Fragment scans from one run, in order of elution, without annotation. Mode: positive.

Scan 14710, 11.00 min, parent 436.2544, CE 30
51.6587  75; 145.8209  67; 149.0242  100; 171.3559  65; 211.6723  80; 270.8186  61; 286.3791  61

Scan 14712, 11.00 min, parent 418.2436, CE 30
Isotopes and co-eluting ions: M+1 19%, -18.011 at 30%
88.1118  100; 179.0046  98; 198.0819  93; 324.7208  96

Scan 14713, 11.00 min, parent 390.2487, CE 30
71.0854  21; 137.9256  15; 149.0230  100; 151.1434  18; 155.9912  15; 167.0357  21; 222.1466  14

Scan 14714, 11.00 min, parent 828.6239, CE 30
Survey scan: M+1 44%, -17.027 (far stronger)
146.7677  12; 184.0732  100; 527.3276  14

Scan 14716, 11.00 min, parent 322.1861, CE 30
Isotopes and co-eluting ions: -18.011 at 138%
55.7489  83; 57.7336  79; 100.5009  85; 118.7166  86; 148.8930  93; 303.4835  100

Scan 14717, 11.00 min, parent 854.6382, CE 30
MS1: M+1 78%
90.0370  13; 102.4715  12; 134.3445  13; 184.0732  100; 302.8148  13

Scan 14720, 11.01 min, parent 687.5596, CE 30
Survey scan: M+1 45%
78.0880  7; 79.0449  7; 87.1201  7; 102.1275  100; 126.0280  7

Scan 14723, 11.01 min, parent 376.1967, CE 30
99.0438  86; 102.0908  100; 181.5182  81; 187.8214  83; 228.3086  98; 282.3689  84

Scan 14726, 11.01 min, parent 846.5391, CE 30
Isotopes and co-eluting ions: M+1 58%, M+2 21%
97.0832  26; 130.0060  28; 162.9562  67; 184.0737  100; 574.7271  35; 787.4688  66

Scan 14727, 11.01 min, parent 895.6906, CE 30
106.8905  32; 184.0739  100; 249.0592  31; 321.7152  33; 649.8085  33

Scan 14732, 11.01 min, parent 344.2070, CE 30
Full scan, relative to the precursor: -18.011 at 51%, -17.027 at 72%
67.3444  83; 108.8095  100; 126.3133  94; 135.4427  80; 137.4500  85; 194.3203  99; 237.9431  92; 322.4567  87

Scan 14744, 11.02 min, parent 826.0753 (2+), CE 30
184.0730  100; 185.0773  13; 186.0785  9; 187.3197  3; 208.3320  4; 266.0602  4; 504.3473  4; 519.7581  4; 524.3184  5; 526.3284  6; 640.1734  4; 647.5023  10; 659.5013  10; 771.4890  4; 830.5692  8; 843.5656  4; 1016.1983  4

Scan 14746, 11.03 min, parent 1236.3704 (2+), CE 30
170.8987  5; 184.0732  100; 185.0764  9; 195.6199  6; 198.0896  7; 246.2051  5; 266.4066  7; 524.3140  11; 526.3351  7; 647.5017  8; 659.5020  14; 660.5123  8; 783.5033  8; 820.5835  7; 830.5684  7; 842.5635  18; 843.5817  7; 1340.7219  6

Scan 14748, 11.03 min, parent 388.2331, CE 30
154.8331  90; 221.9863  100; 250.1376  92; 381.8428  97

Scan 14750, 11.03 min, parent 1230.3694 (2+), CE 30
184.0735  100; 351.1044  12; 442.1599  13; 647.5019  24; 783.4903  15; 1018.3713  13

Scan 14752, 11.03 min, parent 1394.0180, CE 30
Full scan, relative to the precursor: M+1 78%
162.7996  81; 224.9079  81; 254.7546  94; 455.7061  100; 818.5291  95

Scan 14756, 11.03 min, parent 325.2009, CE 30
50.8696  88; 68.5532  100; 72.2974  93; 75.7770  83; 92.3873  86; 110.6772  88; 299.6879  86

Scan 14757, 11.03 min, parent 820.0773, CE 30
86.0963  3; 124.9997  2; 184.0734  100

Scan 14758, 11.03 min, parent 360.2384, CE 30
51.4967  66; 58.3284  100; 71.2145  80; 75.8550  92; 77.9639  73; 133.9920  76; 148.7948  82; 169.3152  70; 175.7636  76

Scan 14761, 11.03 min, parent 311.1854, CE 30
62.5153  89; 63.0543  80; 63.6168  85; 82.3450  100; 107.9010  85; 258.1859  87

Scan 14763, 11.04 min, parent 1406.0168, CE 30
184.0741  100; 437.2423  45

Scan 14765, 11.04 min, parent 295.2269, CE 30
62.6003  86; 65.6296  89; 90.5661  89; 105.4100  100; 135.9538  90; 237.2262  95

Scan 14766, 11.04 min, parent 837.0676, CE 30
146.9820  26; 156.8726  8; 184.0732  100; 185.0767  13; 186.0795  9; 647.5048  17; 659.5042  15

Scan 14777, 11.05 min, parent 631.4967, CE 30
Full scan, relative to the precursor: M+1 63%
125.1210  17; 249.8771  17; 474.3117  100; 483.9927  16; 496.0090  18; 530.3763  77; 586.4438  54

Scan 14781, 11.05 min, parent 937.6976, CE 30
172.1445  4; 184.0732  100; 195.9069  4; 300.0151  7; 301.0135  9; 302.0135  5; 518.3688  6; 524.3135  15; 745.8342  4

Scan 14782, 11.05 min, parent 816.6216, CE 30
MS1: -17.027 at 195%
95.4909  28; 146.7654  25; 184.0737  100; 232.0960  27; 289.3820  25; 290.5064  28; 317.4188  29; 383.1053  27

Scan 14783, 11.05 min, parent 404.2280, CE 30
56.6830  75; 57.4381  91; 72.2850  85; 170.4643  100; 257.7058  84; 295.6305  83; 300.9054  84; 368.4933  83

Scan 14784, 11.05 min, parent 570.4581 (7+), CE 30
304.3202  37; 306.7790  43; 323.7971  40; 371.2284  100; 372.8111  39; 398.0062  36; 710.6497  40; 2268.4663  44; 2707.7966  43

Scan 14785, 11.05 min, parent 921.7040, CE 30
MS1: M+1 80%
98.9585  33; 184.0733  100; 200.0868  36; 295.9682  36; 334.3893  39; 658.9006  38

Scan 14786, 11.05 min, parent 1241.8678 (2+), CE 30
184.0732  100; 198.0902  4; 198.4594  3; 206.7381  4; 209.0813  4; 231.9725  4; 284.3643  4; 322.6501  4; 518.3625  7; 524.3160  16; 525.3221  4; 659.5009  28; 660.5076  18; 783.5003  20; 784.5030  10; 820.5869  16; 821.5817  7; 842.5732  28; 843.5734  8

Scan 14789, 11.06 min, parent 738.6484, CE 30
83.4317  5; 83.4386  5; 88.9263  4; 106.1867  4; 138.5071  5; 181.4688  5; 184.0734  100

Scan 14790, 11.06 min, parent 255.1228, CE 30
62.1486  83; 71.7867  98; 129.6472  79; 195.1404  100

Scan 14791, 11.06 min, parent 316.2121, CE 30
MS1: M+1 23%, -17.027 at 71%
55.9891  66; 75.0258  60; 139.0782  69; 220.1881  65; 227.9094  66; 316.2133  100

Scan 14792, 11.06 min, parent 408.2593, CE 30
60.5757  84; 87.3960  87; 98.2359  86; 123.0807  96; 150.2077  79; 207.9594  100

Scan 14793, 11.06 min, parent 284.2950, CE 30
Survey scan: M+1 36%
62.8067  46; 70.4596  32; 94.1599  36; 94.4980  35; 105.8697  32; 117.8091  36; 150.3583  34; 284.2956  100

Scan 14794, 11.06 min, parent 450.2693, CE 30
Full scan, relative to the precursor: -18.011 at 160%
78.0853  95; 79.9221  84; 133.8264  90; 283.5846  100

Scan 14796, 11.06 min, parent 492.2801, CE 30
80.9579  84; 102.1272  90; 271.7632  100; 274.7776  90

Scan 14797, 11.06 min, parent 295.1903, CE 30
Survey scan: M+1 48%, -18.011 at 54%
57.7891  100; 62.2258  68; 69.8850  65; 70.6060  72; 106.3368  75

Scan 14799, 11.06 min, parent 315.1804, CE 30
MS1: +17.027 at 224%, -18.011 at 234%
119.0712  100; 121.4971  80; 160.2589  80

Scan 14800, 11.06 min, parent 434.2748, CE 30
76.5761  95; 91.2898  100; 115.0539  98; 151.1735  91; 161.2177  93

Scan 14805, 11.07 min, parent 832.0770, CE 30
124.9999  5; 146.9815  32; 147.9860  3; 172.1614  2; 184.0732  100; 185.0772  7; 244.2516  2; 518.3605  3; 524.3131  9; 525.3179  3; 647.5048  6; 648.5067  37; 649.5098  8; 659.5003  20; 660.5018  11; 772.4995  13; 783.4954  9; 784.5038  4; 820.5731  3

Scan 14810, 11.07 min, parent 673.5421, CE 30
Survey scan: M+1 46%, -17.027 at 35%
88.1119  100; 92.7767  15; 324.5305  16; 449.4791  16; 556.5735  17

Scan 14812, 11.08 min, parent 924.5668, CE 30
146.9823  37; 152.9203  15; 184.0736  30; 659.5042  100; 660.5078  19; 783.4992  62; 842.5740  36

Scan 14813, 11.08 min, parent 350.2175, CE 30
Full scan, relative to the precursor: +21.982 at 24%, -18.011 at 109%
55.2758  76; 64.1915  76; 75.3994  84; 173.4703  84; 247.7430  83; 256.0277  100

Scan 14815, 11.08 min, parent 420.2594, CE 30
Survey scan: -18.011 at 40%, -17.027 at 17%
58.9359  80; 60.9316  97; 172.1793  100; 172.1976  92; 183.8963  85

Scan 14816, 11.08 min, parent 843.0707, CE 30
91.0538  1; 95.0854  2; 105.0695  1; 109.1008  1; 117.0698  1; 123.1167  1; 131.0857  1; 135.1166  1; 146.9817  67; 353.3052  7; 354.3068  1; 481.2694  2; 487.2229  6; 488.2228  1; 518.3593  1; 524.3148  1; 637.5192  9; 638.5242  5; 659.5008  100; 660.5041  47; 783.4933  30; 784.4963  15

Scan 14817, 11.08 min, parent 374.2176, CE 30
80.6997  99; 114.5031  100; 222.5441  95; 242.7859  86; 334.3428  96; 343.4234  97

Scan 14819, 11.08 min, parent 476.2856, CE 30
104.4553  100; 119.3416  74; 164.2151  89; 189.3426  83; 401.6454  81

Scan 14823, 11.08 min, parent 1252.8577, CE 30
146.9825  42; 184.0736  22; 198.0886  12; 335.7165  7; 518.3690  10; 637.5159  9; 659.5016  100; 660.5051  27; 783.4978  30; 784.5090  8; 818.8369  8; 842.5602  43; 843.5737  13; 919.3447  8

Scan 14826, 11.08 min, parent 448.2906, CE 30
54.8034  67; 60.4647  74; 67.2673  66; 88.1122  100; 186.3634  65; 198.8725  74; 291.6761  70

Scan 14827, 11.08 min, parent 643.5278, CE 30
83.0888  43; 89.0596  100; 133.0861  88

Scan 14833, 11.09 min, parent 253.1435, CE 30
50.3756  100; 56.3372  78; 57.2803  82; 57.6711  78; 58.4667  83; 129.1156  83; 140.6397  78; 176.6021  90; 186.0584  82

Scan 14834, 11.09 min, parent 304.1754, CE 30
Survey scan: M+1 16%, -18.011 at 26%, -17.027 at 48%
50.8163  79; 53.1405  78; 85.4204  85; 88.3413  78; 114.0735  94; 131.6825  88; 137.0712  88; 139.8108  86; 218.5668  100; 284.3781  88

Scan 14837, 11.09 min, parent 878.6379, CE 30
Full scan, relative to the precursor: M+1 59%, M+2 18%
124.9995  1; 184.0733  100; 185.0765  1; 820.5848  7; 821.5859  1

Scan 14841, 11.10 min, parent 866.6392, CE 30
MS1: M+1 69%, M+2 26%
101.3454  5; 184.0731  100; 492.2687  6

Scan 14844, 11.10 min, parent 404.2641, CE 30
67.6771  78; 80.1681  71; 80.7431  79; 102.4132  82; 118.3372  73; 137.0952  100; 163.5773  75; 227.6729  79; 365.4567  70

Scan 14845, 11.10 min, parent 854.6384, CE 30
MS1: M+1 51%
113.1084  6; 144.9745  6; 184.0732  100; 466.4797  7; 691.7822  7; 796.5898  8

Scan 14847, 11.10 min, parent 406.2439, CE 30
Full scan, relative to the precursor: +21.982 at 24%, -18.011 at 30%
57.6349  100; 65.1484  93

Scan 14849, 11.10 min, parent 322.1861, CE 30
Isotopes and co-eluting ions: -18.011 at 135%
94.2055  100; 312.6454  96

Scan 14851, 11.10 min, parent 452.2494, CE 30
53.7255  88; 68.5443  91; 76.0987  100; 103.6843  98; 110.5339  89; 275.6877  95; 292.7672  93

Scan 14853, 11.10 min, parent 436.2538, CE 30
57.4770  64; 66.9611  61; 141.5400  61; 149.0231  100; 153.0580  63; 166.2625  57; 213.3280  75

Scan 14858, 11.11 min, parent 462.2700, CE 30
200.9835  100; 281.0041  89; 298.1620  94; 382.7788  81

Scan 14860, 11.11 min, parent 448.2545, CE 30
52.4667  59; 53.6393  60; 88.1120  100; 89.4977  49; 187.6368  49; 194.2747  50; 262.9210  52; 365.4627  58

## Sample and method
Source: Caenorhabditis elegans
Instrument: Thermo Orbitrap ID-X Tribrid
Medium: NGM plates with OP50, 51 mM NaCl
Material: whole worms (day 1 adults)
Method: positive mode lipidomics, C18
Genotype: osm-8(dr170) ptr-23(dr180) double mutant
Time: day 1 adult
Sample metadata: sample source: C.Elegans tissue
Dataset: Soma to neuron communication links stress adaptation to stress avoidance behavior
